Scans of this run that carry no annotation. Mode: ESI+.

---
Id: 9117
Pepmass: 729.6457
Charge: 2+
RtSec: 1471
mass: [91.054, 105.070, 117.070, 122.096, 131.085, 143.085, 145.101, 159.116, 187.148, 201.164, 355.299, 367.297, 383.329, 384.325, 385.327, 386.340, 401.352, 402.355, 403.366, 412.357, 429.384, 693.622]
y: [5, 51, 20, 9, 34, 7, 14, 5, 6, 7, 12, 5, 8, 100, 20, 31, 47, 10, 8, 56, 21, 9]

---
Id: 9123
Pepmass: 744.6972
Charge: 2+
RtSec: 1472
mass: [59.061, 60.056, 60.081, 105.070, 109.101, 117.069, 122.096, 131.086, 143.085, 145.101, 294.278, 355.299, 367.299, 382.311, 384.325, 386.341, 399.336, 400.360, 401.352, 403.368, 667.611, 759.736]
y: [10, 2, 14, 54, 2, 9, 11, 12, 2, 5, 2, 13, 5, 3, 71, 100, 6, 4, 27, 21, 8, 2]

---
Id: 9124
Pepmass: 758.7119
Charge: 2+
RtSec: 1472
mass: [58.065, 59.049, 74.096, 105.070, 117.070, 122.096, 131.085, 174.423, 264.399, 355.299, 384.326, 386.342, 401.352, 403.370, 412.356, 414.372, 431.399, 550.492, 565.055, 695.642, 707.907, 718.167]
y: [11, 4, 100, 46, 10, 6, 13, 5, 4, 13, 68, 11, 42, 6, 5, 87, 18, 5, 5, 7, 5, 5]

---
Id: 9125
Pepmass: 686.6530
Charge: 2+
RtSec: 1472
mass: [97.101, 105.070, 106.073, 117.070, 122.096, 131.085, 132.089, 145.101, 355.299, 356.302, 358.310, 384.326, 384.373, 385.279, 385.329, 386.341, 387.344, 401.351, 402.356, 403.368, 404.372, 668.613]
y: [3, 72, 13, 10, 7, 13, 4, 4, 5, 8, 3, 40, 3, 3, 52, 93, 100, 13, 19, 13, 19, 4]

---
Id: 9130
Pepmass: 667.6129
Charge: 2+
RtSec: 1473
mass: [95.085, 100.112, 101.115, 105.070, 117.070, 117.139, 122.096, 131.085, 145.102, 355.299, 365.358, 366.367, 367.374, 368.381, 381.384, 382.386, 383.393, 384.327, 384.402, 385.405, 386.341, 649.651]
y: [6, 64, 17, 100, 16, 11, 8, 15, 8, 10, 7, 8, 11, 9, 17, 36, 30, 35, 33, 21, 90, 40]

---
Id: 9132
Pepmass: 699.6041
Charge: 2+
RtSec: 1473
mass: [81.070, 105.070, 117.070, 122.096, 131.085, 143.085, 145.101, 159.117, 187.148, 195.116, 354.897, 355.300, 382.309, 384.325, 399.335, 400.318, 400.359, 401.351, 417.343, 491.743, 663.578, 677.431]
y: [8, 100, 22, 17, 30, 7, 14, 11, 8, 7, 7, 16, 31, 89, 33, 20, 17, 48, 13, 7, 10, 8]

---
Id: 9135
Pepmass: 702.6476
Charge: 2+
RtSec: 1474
mass: [105.070, 106.073, 117.070, 118.073, 122.096, 131.085, 145.101, 215.180, 355.297, 356.303, 358.310, 367.301, 368.301, 375.337, 384.325, 385.329, 401.352, 401.405, 402.355, 639.579, 666.601]
y: [14, 3, 8, 2, 3, 11, 6, 3, 7, 8, 14, 4, 4, 5, 77, 100, 50, 2, 62, 2, 17]

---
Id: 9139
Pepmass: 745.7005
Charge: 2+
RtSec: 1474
mass: [60.081, 91.992, 105.070, 106.073, 117.070, 122.097, 131.085, 143.085, 145.101, 355.297, 356.305, 384.326, 385.327, 386.341, 387.345, 401.352, 402.355, 403.366, 404.371, 553.306, 665.597, 668.613]
y: [13, 7, 40, 6, 11, 6, 17, 4, 5, 14, 7, 100, 35, 45, 50, 61, 22, 10, 10, 4, 19, 8]

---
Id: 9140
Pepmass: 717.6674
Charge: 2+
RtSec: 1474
mass: [105.070, 117.070, 122.096, 131.086, 143.086, 145.101, 355.300, 356.301, 359.315, 372.326, 382.310, 384.326, 385.329, 386.341, 387.344, 399.337, 400.321, 401.352, 402.354, 404.368, 417.346, 663.579]
y: [98, 17, 22, 33, 8, 12, 15, 7, 9, 32, 25, 100, 29, 33, 37, 26, 13, 47, 14, 8, 27, 9]

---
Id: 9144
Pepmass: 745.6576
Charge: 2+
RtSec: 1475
mass: [59.049, 59.061, 60.081, 105.070, 106.073, 117.070, 122.096, 131.085, 145.101, 146.106, 173.133, 355.300, 384.326, 385.328, 386.341, 387.344, 401.352, 402.353, 403.369, 404.371, 665.594, 668.619]
y: [6, 5, 12, 46, 6, 15, 10, 14, 8, 4, 4, 12, 100, 35, 45, 38, 55, 17, 6, 9, 14, 6]

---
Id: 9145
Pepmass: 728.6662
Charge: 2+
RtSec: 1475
mass: [83.086, 86.499, 100.112, 102.332, 105.070, 117.070, 122.096, 131.086, 145.101, 157.898, 183.115, 275.276, 323.768, 355.299, 384.326, 386.341, 401.352, 484.545, 647.635, 653.560, 665.594, 748.073]
y: [4, 4, 4, 3, 31, 14, 5, 18, 9, 4, 4, 4, 4, 13, 100, 35, 49, 4, 7, 4, 7, 4]

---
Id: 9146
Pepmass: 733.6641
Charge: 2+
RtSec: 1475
mass: [105.070, 106.073, 117.070, 122.096, 131.085, 145.101, 178.072, 350.494, 355.300, 356.303, 368.299, 384.325, 385.329, 386.336, 387.344, 388.348, 389.350, 401.352, 402.356, 403.358, 405.372, 666.602]
y: [35, 15, 17, 8, 19, 9, 6, 6, 11, 16, 8, 66, 100, 25, 25, 29, 10, 34, 36, 8, 6, 25]

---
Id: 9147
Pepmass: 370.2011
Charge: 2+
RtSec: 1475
mass: [57.070, 84.081, 86.060, 95.086, 107.049, 109.101, 121.065, 128.071, 133.064, 135.117, 136.120, 145.065, 147.116, 161.132, 162.136, 176.151, 198.185, 199.188, 222.113, 328.154, 352.191, 370.201]
y: [2, 11, 4, 3, 3, 2, 2, 2, 5, 2, 2, 2, 4, 3, 2, 2, 4, 5, 3, 11, 4, 100]

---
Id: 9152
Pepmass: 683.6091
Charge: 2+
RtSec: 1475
mass: [83.085, 95.085, 100.112, 101.115, 105.070, 117.070, 117.138, 122.096, 131.086, 145.101, 201.163, 355.299, 364.357, 365.360, 366.364, 381.383, 382.386, 383.389, 384.325, 386.339, 401.352, 647.634]
y: [4, 4, 58, 16, 33, 17, 12, 5, 22, 9, 5, 13, 9, 19, 9, 35, 81, 58, 100, 5, 26, 79]

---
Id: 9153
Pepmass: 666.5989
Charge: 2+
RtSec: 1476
mass: [55.054, 83.085, 91.998, 95.085, 100.112, 101.115, 117.138, 118.142, 364.357, 365.360, 366.372, 367.375, 381.383, 382.386, 383.399, 384.402, 385.328, 630.633, 648.647]
y: [3, 5, 2, 3, 100, 15, 19, 4, 12, 16, 12, 14, 48, 67, 47, 65, 3, 2, 80]

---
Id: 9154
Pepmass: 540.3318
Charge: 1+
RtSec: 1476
mass: [59.049, 106.066, 137.963, 272.889, 297.310, 493.033]
y: [90, 71, 82, 100, 89, 92]

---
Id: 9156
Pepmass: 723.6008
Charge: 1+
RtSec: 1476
mass: [59.049, 59.060, 89.013, 111.958, 139.990, 164.978, 324.950, 329.756, 337.178, 361.816, 478.959, 723.600]
y: [3, 3, 2, 1, 1, 1, 1, 2, 1, 2, 2, 100]

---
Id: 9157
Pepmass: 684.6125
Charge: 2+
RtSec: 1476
mass: [95.085, 100.112, 101.116, 105.070, 117.070, 118.050, 131.085, 145.101, 355.299, 356.301, 366.362, 368.303, 381.383, 382.387, 383.389, 384.325, 384.392, 385.329, 386.340, 401.352, 402.356, 648.636]
y: [9, 30, 12, 66, 29, 14, 36, 10, 17, 14, 9, 8, 11, 36, 45, 86, 16, 100, 22, 29, 34, 52]

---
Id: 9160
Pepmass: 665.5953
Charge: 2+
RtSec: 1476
mass: [83.085, 100.112, 105.070, 117.138, 364.357, 366.372, 381.383, 383.399, 384.323, 647.644]
y: [4, 96, 2, 20, 24, 21, 100, 96, 3, 66]

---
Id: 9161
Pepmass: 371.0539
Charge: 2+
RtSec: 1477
mass: [55.054, 57.070, 71.085, 91.057, 101.060, 111.044, 116.968, 129.054, 147.065, 159.015, 184.856, 195.036, 268.949, 310.997, 329.006, 329.156]
y: [2, 4, 7, 3, 11, 14, 50, 24, 11, 2, 3, 100, 8, 7, 5, 3]

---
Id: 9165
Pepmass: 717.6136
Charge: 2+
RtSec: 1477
mass: [105.070, 117.070, 122.096, 131.086, 143.086, 145.101, 159.116, 355.300, 359.314, 372.325, 382.311, 384.325, 385.329, 386.341, 387.344, 399.336, 400.320, 401.352, 402.355, 404.370, 417.345, 663.579]
y: [100, 22, 19, 24, 7, 14, 8, 19, 9, 22, 17, 96, 33, 36, 36, 24, 21, 39, 14, 6, 27, 8]

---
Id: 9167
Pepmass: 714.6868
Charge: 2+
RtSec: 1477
mass: [105.070, 106.073, 111.117, 117.070, 122.096, 131.086, 145.102, 294.279, 355.296, 384.326, 385.329, 386.341, 387.342, 401.353, 402.355, 403.368, 414.373, 415.375, 696.659, 716.713]
y: [55, 5, 2, 2, 6, 4, 3, 2, 3, 9, 11, 100, 4, 3, 4, 19, 17, 18, 2, 2]

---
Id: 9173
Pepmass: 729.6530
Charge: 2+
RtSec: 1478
mass: [81.070, 105.070, 117.070, 120.081, 122.096, 131.085, 145.101, 159.117, 187.148, 195.117, 355.301, 367.299, 383.330, 384.326, 385.330, 386.341, 387.342, 401.353, 402.357, 412.356, 429.385, 693.623]
y: [4, 58, 22, 5, 7, 29, 10, 6, 5, 5, 16, 5, 8, 100, 23, 40, 12, 45, 9, 70, 31, 5]

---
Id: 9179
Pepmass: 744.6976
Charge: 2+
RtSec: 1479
mass: [59.061, 60.081, 105.070, 117.070, 122.096, 131.085, 143.085, 145.100, 201.163, 355.299, 367.298, 382.311, 384.326, 386.341, 399.337, 400.360, 401.302, 401.352, 403.368, 417.345, 663.583, 667.613]
y: [9, 16, 52, 9, 8, 12, 3, 4, 3, 12, 3, 5, 69, 100, 7, 4, 3, 35, 26, 4, 3, 9]

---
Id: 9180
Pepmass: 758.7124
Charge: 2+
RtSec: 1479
mass: [58.065, 74.096, 91.992, 101.646, 105.070, 117.070, 122.097, 131.086, 271.695, 274.386, 301.498, 355.299, 384.325, 386.340, 390.474, 401.352, 403.366, 414.373, 431.399, 535.416, 695.639, 698.526]
y: [12, 100, 6, 4, 41, 9, 4, 10, 5, 4, 4, 5, 68, 18, 4, 35, 4, 71, 16, 4, 8, 5]

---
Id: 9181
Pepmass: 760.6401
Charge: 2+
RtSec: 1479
mass: [59.061, 60.081, 81.070, 95.085, 105.070, 109.101, 117.069, 121.101, 122.096, 131.086, 135.117, 145.101, 147.116, 161.132, 173.132, 201.164, 355.299, 367.298, 369.350, 384.325, 401.352, 665.596]
y: [13, 7, 5, 6, 18, 6, 12, 4, 4, 15, 6, 5, 7, 8, 4, 4, 11, 5, 26, 100, 55, 19]

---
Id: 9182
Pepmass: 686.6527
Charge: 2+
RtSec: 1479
mass: [95.086, 105.070, 106.073, 117.070, 118.073, 122.096, 131.085, 132.089, 143.085, 145.101, 159.117, 355.300, 356.303, 384.325, 385.329, 386.341, 387.345, 401.352, 402.356, 403.368, 404.371, 668.612]
y: [3, 81, 17, 12, 3, 10, 16, 5, 3, 7, 3, 7, 7, 34, 47, 84, 100, 9, 16, 15, 15, 4]

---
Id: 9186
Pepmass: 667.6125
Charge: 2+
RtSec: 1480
mass: [83.085, 95.085, 100.112, 101.115, 105.070, 117.070, 117.139, 122.096, 131.085, 355.299, 365.358, 366.367, 367.374, 381.385, 382.387, 383.393, 384.326, 384.401, 385.404, 386.341, 403.369, 649.651]
y: [8, 5, 55, 19, 84, 14, 9, 6, 16, 6, 9, 11, 10, 16, 35, 28, 38, 38, 21, 100, 5, 52]

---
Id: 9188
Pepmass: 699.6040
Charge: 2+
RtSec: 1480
mass: [81.070, 95.085, 105.070, 117.070, 122.096, 131.085, 143.086, 145.101, 157.101, 159.116, 169.101, 185.133, 187.149, 355.299, 382.311, 384.326, 399.337, 400.312, 400.361, 401.352, 417.346, 663.578]
y: [5, 5, 65, 17, 17, 15, 7, 7, 8, 6, 6, 5, 5, 16, 32, 100, 35, 5, 24, 35, 23, 9]

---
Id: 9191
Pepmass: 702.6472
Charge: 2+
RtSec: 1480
mass: [105.070, 106.073, 117.070, 118.073, 120.081, 122.096, 131.085, 132.089, 143.086, 145.101, 187.148, 355.297, 356.302, 358.311, 367.298, 368.302, 375.336, 384.326, 385.329, 401.352, 402.355, 666.600]
y: [28, 5, 16, 4, 3, 5, 18, 6, 3, 9, 4, 11, 13, 14, 4, 5, 3, 69, 100, 32, 47, 16]

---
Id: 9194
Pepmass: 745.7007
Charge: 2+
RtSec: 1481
mass: [59.049, 59.061, 60.081, 91.992, 105.070, 117.070, 122.096, 131.085, 157.101, 215.179, 355.299, 356.301, 384.325, 385.328, 386.341, 387.345, 401.352, 402.353, 403.369, 404.371, 665.597, 668.616]
y: [7, 8, 11, 8, 46, 12, 11, 14, 5, 7, 20, 5, 100, 35, 48, 63, 71, 18, 8, 15, 18, 5]

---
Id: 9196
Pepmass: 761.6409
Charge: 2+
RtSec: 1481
mass: [59.060, 60.081, 95.085, 105.070, 109.101, 117.070, 131.085, 135.117, 145.101, 147.117, 161.133, 175.148, 243.210, 355.298, 356.303, 369.351, 370.355, 384.326, 385.329, 401.352, 402.356, 666.602]
y: [13, 16, 13, 34, 12, 14, 17, 13, 9, 16, 14, 9, 9, 19, 15, 28, 26, 76, 100, 44, 53, 34]

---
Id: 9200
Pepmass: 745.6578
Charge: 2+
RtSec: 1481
mass: [59.049, 60.081, 105.070, 117.070, 122.097, 131.085, 145.102, 238.258, 355.297, 356.301, 367.300, 384.326, 385.329, 386.341, 387.345, 400.346, 401.352, 402.355, 403.368, 404.369, 665.594, 668.616]
y: [4, 13, 47, 7, 5, 17, 4, 4, 9, 5, 7, 100, 36, 37, 46, 4, 63, 20, 10, 11, 16, 5]

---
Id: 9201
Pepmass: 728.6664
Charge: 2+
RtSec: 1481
mass: [80.299, 83.032, 95.085, 98.870, 105.070, 117.070, 122.096, 131.085, 145.101, 159.117, 218.962, 284.479, 299.571, 354.922, 355.299, 356.086, 373.512, 382.384, 384.326, 386.342, 401.352, 502.478]
y: [4, 4, 4, 4, 37, 14, 4, 15, 6, 5, 4, 4, 4, 4, 13, 4, 4, 7, 100, 30, 50, 4]

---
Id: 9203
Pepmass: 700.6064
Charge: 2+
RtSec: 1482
mass: [55.018, 82.941, 105.070, 106.073, 117.070, 120.080, 122.096, 131.085, 141.699, 159.116, 355.295, 358.315, 382.311, 384.326, 385.328, 386.340, 400.327, 401.360, 402.355, 403.367, 418.352, 664.590]
y: [9, 8, 100, 10, 14, 7, 16, 20, 8, 8, 10, 11, 13, 40, 40, 64, 10, 16, 16, 9, 15, 10]

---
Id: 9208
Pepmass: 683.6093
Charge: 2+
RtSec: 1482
mass: [83.086, 100.112, 101.115, 105.070, 117.070, 117.138, 118.142, 122.096, 131.085, 145.101, 159.117, 355.299, 364.356, 365.360, 366.364, 367.300, 381.383, 382.387, 383.389, 384.325, 401.352, 647.634]
y: [5, 59, 17, 31, 18, 9, 5, 4, 19, 10, 5, 18, 9, 20, 11, 5, 40, 84, 58, 100, 28, 92]

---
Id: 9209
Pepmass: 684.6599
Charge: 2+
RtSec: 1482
mass: [100.112, 101.115, 105.070, 106.073, 117.070, 118.050, 131.085, 132.089, 145.101, 355.299, 356.303, 366.364, 381.383, 382.387, 383.390, 384.325, 384.391, 385.329, 386.342, 401.352, 402.356, 648.639]
y: [40, 16, 69, 11, 30, 10, 34, 11, 17, 16, 11, 12, 15, 34, 38, 85, 15, 100, 26, 18, 24, 43]

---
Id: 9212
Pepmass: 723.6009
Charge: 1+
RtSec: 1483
mass: [51.950, 59.049, 59.060, 75.990, 132.091, 231.966, 448.767, 639.256, 691.894, 723.600]
y: [1, 2, 2, 1, 1, 1, 1, 2, 1, 100]

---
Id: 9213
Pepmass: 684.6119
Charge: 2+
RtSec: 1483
mass: [100.112, 101.116, 105.070, 106.073, 117.070, 118.049, 131.085, 132.089, 145.101, 355.299, 356.301, 365.363, 366.365, 382.387, 383.389, 384.325, 384.392, 385.329, 386.341, 401.350, 402.357, 648.639]
y: [29, 12, 57, 11, 25, 11, 28, 9, 11, 9, 11, 9, 12, 34, 41, 79, 12, 100, 15, 23, 30, 48]

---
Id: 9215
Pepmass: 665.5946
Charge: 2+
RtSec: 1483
mass: [57.070, 83.085, 100.112, 105.070, 117.139, 364.356, 366.372, 381.383, 383.399, 384.324, 647.644]
y: [2, 5, 96, 2, 16, 25, 25, 98, 100, 5, 69]

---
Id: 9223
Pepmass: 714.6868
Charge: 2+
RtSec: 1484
mass: [105.070, 106.073, 117.070, 122.097, 131.085, 358.311, 384.325, 385.328, 386.341, 398.501, 401.352, 403.368, 414.372, 415.376, 432.402, 686.803]
y: [46, 3, 2, 5, 4, 2, 11, 9, 100, 2, 4, 15, 16, 20, 3, 2]

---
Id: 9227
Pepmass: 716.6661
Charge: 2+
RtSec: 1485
mass: [60.081, 105.070, 106.073, 117.070, 122.096, 131.085, 145.101, 201.163, 272.605, 326.034, 355.299, 358.310, 372.327, 375.335, 384.326, 386.341, 387.343, 388.347, 401.352, 403.369, 483.160, 667.609]
y: [4, 57, 3, 11, 7, 13, 5, 3, 3, 3, 10, 19, 8, 5, 68, 100, 8, 8, 30, 22, 3, 6]

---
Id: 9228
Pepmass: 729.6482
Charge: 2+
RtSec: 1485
mass: [81.070, 105.070, 117.070, 122.096, 131.085, 143.086, 145.101, 201.164, 355.299, 367.297, 383.330, 384.326, 385.328, 386.342, 387.344, 395.326, 401.351, 402.353, 403.369, 412.357, 429.384, 693.629]
y: [5, 54, 28, 9, 34, 5, 12, 6, 12, 8, 10, 100, 24, 41, 6, 5, 44, 8, 8, 63, 30, 8]

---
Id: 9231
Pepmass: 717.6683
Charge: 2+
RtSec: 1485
mass: [105.070, 106.073, 117.070, 122.096, 131.086, 145.102, 159.117, 355.299, 359.311, 372.324, 382.308, 384.325, 385.328, 386.340, 387.344, 399.337, 400.319, 401.351, 402.355, 417.347, 663.581, 668.616]
y: [94, 8, 20, 21, 24, 8, 9, 18, 7, 21, 23, 100, 28, 26, 33, 21, 15, 43, 12, 32, 7, 7]

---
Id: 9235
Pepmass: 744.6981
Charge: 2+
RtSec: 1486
mass: [59.049, 59.060, 60.081, 105.070, 117.070, 122.096, 131.085, 143.085, 145.101, 187.148, 355.298, 367.300, 382.308, 384.326, 386.341, 399.334, 400.358, 401.353, 403.368, 414.373, 417.349, 667.611]
y: [3, 12, 13, 49, 9, 10, 14, 3, 5, 5, 13, 4, 5, 81, 100, 5, 4, 30, 28, 3, 3, 8]

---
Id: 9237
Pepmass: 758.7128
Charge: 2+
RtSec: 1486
mass: [58.065, 74.096, 94.969, 105.070, 117.070, 122.096, 131.086, 145.101, 147.839, 174.706, 198.926, 226.927, 235.404, 246.517, 280.131, 355.301, 384.326, 386.338, 401.353, 414.373, 431.400, 556.476]
y: [9, 100, 5, 47, 14, 6, 9, 7, 6, 6, 6, 6, 5, 5, 5, 12, 60, 13, 43, 86, 16, 6]

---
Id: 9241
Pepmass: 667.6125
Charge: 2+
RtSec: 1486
mass: [83.085, 100.112, 101.115, 105.070, 117.070, 117.139, 122.096, 131.086, 145.101, 355.298, 365.360, 366.366, 367.374, 381.386, 382.386, 383.393, 384.325, 384.402, 385.405, 386.341, 403.365, 649.651]
y: [6, 61, 17, 92, 12, 12, 10, 17, 7, 10, 7, 7, 8, 17, 32, 36, 46, 33, 22, 100, 6, 50]

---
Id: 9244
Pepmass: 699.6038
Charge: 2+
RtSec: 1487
mass: [83.085, 90.714, 91.990, 100.112, 105.070, 117.070, 120.081, 122.096, 131.086, 143.086, 145.101, 155.085, 286.291, 355.300, 382.311, 384.325, 399.335, 400.312, 400.361, 401.352, 417.347, 603.014]
y: [8, 6, 9, 6, 100, 21, 6, 23, 28, 8, 9, 7, 7, 15, 29, 96, 29, 9, 25, 26, 18, 6]

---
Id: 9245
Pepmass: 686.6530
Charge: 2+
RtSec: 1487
mass: [95.085, 105.070, 106.073, 117.070, 122.096, 131.085, 132.089, 145.101, 159.117, 173.133, 355.298, 356.301, 368.301, 384.326, 385.329, 386.341, 387.344, 401.352, 402.356, 403.368, 404.371, 668.613]
y: [3, 86, 17, 12, 9, 15, 3, 6, 3, 3, 6, 6, 4, 37, 52, 83, 100, 12, 17, 12, 15, 3]

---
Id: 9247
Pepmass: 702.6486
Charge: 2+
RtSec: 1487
mass: [95.086, 105.070, 106.073, 117.070, 118.073, 122.096, 131.085, 132.089, 145.101, 146.105, 187.149, 355.299, 356.302, 358.310, 367.300, 368.301, 375.336, 384.326, 385.329, 401.352, 402.355, 666.599]
y: [4, 35, 8, 20, 4, 6, 25, 6, 9, 4, 5, 11, 14, 18, 5, 5, 5, 85, 100, 35, 44, 13]

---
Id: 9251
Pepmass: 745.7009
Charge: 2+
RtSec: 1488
mass: [59.049, 59.061, 60.081, 105.070, 106.073, 117.070, 122.096, 131.085, 145.101, 159.117, 355.298, 356.304, 384.325, 385.330, 386.341, 387.343, 401.352, 402.357, 403.364, 404.372, 665.595, 668.614]
y: [5, 5, 14, 50, 6, 14, 9, 17, 6, 4, 8, 5, 100, 35, 42, 49, 59, 22, 7, 11, 10, 9]

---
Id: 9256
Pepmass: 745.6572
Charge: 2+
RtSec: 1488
mass: [60.081, 105.070, 106.073, 117.070, 122.096, 131.085, 145.101, 201.163, 215.725, 355.299, 356.299, 367.300, 384.325, 385.329, 386.341, 387.344, 401.352, 402.354, 403.366, 404.370, 665.601, 668.615]
y: [11, 42, 9, 11, 8, 14, 5, 6, 4, 16, 4, 6, 100, 36, 39, 46, 56, 21, 6, 12, 21, 5]

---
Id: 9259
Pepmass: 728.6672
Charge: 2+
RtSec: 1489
mass: [81.070, 105.070, 114.847, 117.070, 122.097, 131.085, 145.102, 173.133, 240.465, 299.232, 347.172, 355.299, 367.297, 381.381, 382.387, 383.391, 384.326, 386.341, 401.352, 403.368, 647.635, 665.594]
y: [4, 29, 4, 13, 5, 18, 9, 4, 4, 4, 4, 17, 6, 4, 7, 4, 100, 31, 46, 4, 5, 10]

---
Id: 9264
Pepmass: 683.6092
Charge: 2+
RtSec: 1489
mass: [81.070, 100.112, 101.115, 105.070, 117.070, 117.138, 118.142, 131.085, 143.085, 145.101, 355.299, 364.358, 365.361, 366.363, 367.299, 381.383, 382.386, 383.390, 384.325, 386.339, 401.352, 647.635]
y: [5, 53, 18, 35, 18, 12, 4, 20, 4, 9, 14, 9, 19, 10, 7, 40, 80, 55, 100, 5, 29, 86]

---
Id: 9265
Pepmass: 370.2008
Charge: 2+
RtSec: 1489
mass: [70.065, 81.070, 83.085, 84.081, 86.060, 95.085, 97.101, 107.049, 110.096, 135.116, 147.116, 161.132, 162.135, 163.075, 198.185, 199.189, 216.101, 222.113, 234.112, 328.154, 352.191, 370.201]
y: [2, 2, 1, 7, 3, 2, 2, 4, 1, 2, 2, 2, 2, 2, 3, 4, 2, 1, 2, 9, 4, 100]

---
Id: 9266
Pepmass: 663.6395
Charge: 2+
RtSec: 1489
mass: [51.404, 53.820, 57.070, 68.390, 100.112, 104.727, 117.138, 153.076, 364.358, 381.383, 383.139, 439.202, 495.265, 551.329, 607.388, 645.627]
y: [4, 4, 7, 4, 65, 4, 15, 5, 22, 100, 15, 43, 71, 32, 9, 31]

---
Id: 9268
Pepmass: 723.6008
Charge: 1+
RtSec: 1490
mass: [59.049, 59.061, 380.290, 702.387, 723.599]
y: [2, 2, 1, 1, 100]

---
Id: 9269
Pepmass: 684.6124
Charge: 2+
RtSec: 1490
mass: [100.112, 101.115, 105.070, 117.070, 118.050, 131.085, 132.088, 145.101, 355.298, 356.301, 367.297, 368.302, 381.383, 382.387, 383.389, 384.326, 384.392, 385.329, 386.341, 401.351, 402.355, 648.639]
y: [25, 11, 49, 21, 8, 27, 7, 14, 12, 16, 8, 9, 14, 37, 36, 73, 20, 100, 13, 23, 31, 48]

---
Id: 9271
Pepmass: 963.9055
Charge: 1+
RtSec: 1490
mass: [91.991, 100.112, 117.139, 223.893, 290.157, 364.356, 381.383, 611.382, 645.628, 741.194]
y: [2, 31, 5, 2, 2, 21, 100, 2, 76, 2]

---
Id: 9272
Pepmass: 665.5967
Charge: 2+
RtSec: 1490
mass: [55.054, 83.085, 100.112, 105.070, 117.139, 364.357, 366.372, 381.383, 383.399, 384.325, 647.644]
y: [2, 3, 100, 3, 23, 25, 23, 98, 100, 4, 72]

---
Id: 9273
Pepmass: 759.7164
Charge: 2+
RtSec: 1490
mass: [53.941, 58.065, 59.061, 74.096, 74.743, 76.367, 94.814, 97.076, 105.070, 131.085, 140.199, 320.512, 384.325, 385.328, 401.351, 402.356, 414.372, 415.374, 431.402, 432.401, 580.224]
y: [3, 6, 100, 41, 3, 3, 3, 5, 17, 6, 3, 3, 14, 17, 6, 7, 12, 18, 4, 5, 4]

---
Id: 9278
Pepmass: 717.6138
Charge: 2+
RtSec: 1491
mass: [105.070, 117.070, 122.096, 131.086, 145.101, 355.299, 359.312, 372.326, 382.312, 384.325, 384.373, 385.327, 386.339, 387.343, 399.338, 400.319, 401.352, 402.356, 404.369, 417.348, 663.578, 681.588]
y: [79, 18, 18, 18, 8, 13, 9, 21, 22, 100, 8, 25, 31, 39, 23, 14, 46, 10, 8, 31, 11, 14]

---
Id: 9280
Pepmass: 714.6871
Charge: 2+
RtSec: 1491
mass: [88.921, 97.102, 105.070, 106.073, 117.070, 122.096, 131.086, 145.101, 216.218, 268.389, 294.280, 358.307, 384.328, 385.327, 386.341, 387.344, 401.350, 403.368, 414.372, 415.375, 432.403]
y: [2, 2, 65, 3, 5, 10, 7, 2, 2, 2, 2, 3, 13, 11, 100, 4, 4, 18, 22, 27, 4]

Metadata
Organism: Homo sapiens
MS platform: Thermo Q Exactive Orbitrap
This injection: treatment: 13C3 serine tracer; method: reversed phase C30, positive mode; genotype: wild type; time: 24 hours; strain: A549; material: lung cancer cells
Study: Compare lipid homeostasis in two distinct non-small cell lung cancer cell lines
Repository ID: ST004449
